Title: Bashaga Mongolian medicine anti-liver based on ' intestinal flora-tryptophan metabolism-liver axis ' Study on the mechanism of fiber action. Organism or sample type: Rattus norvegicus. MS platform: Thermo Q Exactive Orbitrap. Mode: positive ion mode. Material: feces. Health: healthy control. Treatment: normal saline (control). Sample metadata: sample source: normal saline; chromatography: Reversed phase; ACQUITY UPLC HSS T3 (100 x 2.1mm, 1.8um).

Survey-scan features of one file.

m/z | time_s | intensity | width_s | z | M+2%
268.1660 | 156 | 3.0e5 | 11 | - | -
216.0872 | 156 | 2.8e5 | 17 | - | -
479.1882 | 158 | 1.6e6 | 15 | - | -
228.1347 | 158 | 1.5e6 | 15 | - | -
154.0866 | 158 | 8.5e5 | 17 | - | -
513.3084 | 158 | 6.9e5 | 11 | - | -
318.2027 | 158 | 5.3e5 | 11 | - | -
263.1036 | 158 | 4.3e5 | 23 | - | -
173.1289 | 158 | 4.1e5 | 21 | - | -
144.0482 | 160 | 1.6e6 | 6 | - | -
252.1234 | 160 | 1.4e6 | 17 | - | -
253.1551 | 160 | 1.2e6 | 19 | - | -
354.1523 | 160 | 1.2e6 | 8 | - | -
254.1392 | 160 | 1.2e6 | 15 | - | -
295.1295 | 160 | 1.1e6 | 11 | - | -
181.1339 | 160 | 1.0e6 | 8 | - | -
270.1453 | 160 | 9.9e5 | 17 | - | -
234.1242 | 160 | 8.9e5 | 13 | - | -
241.1551 | 160 | 7.6e5 | 15 | - | -
346.1977 | 160 | 7.3e5 | 13 | - | -
288.1924 | 160 | 6.7e5 | 11 | - | -
279.1016 | 160 | 6.6e5 | 11 | - | -
332.1819 | 160 | 6.4e5 | 21 | - | -
178.9911 | 160 | 6.3e5 | 79 | - | -
280.1662 | 160 | 6.3e5 | 15 | - | -
114.9647 | 160 | 6.0e5 | 38 | - | -
207.1133 | 160 | 5.5e5 | 21 | - | -
238.1442 | 160 | 5.4e5 | 13 | - | -
266.1392 | 160 | 5.3e5 | 21 | - | -
284.1247 | 160 | 5.3e5 | 21 | - | -
337.1762 | 160 | 5.2e5 | 28 | - | -
311.1243 | 160 | 4.8e5 | 15 | - | -
230.1028 | 160 | 4.3e5 | 25 | - | -
289.1762 | 160 | 4.2e5 | 21 | - | -
236.1284 | 160 | 4.1e5 | 15 | - | -
310.1403 | 160 | 3.8e5 | 23 | - | -
302.1714 | 160 | 3.6e5 | 21 | - | -
316.1871 | 160 | 3.5e5 | 24 | - | -
281.1138 | 160 | 2.9e5 | 30 | - | -
323.1717 | 160 | 2.7e5 | 11 | - | -
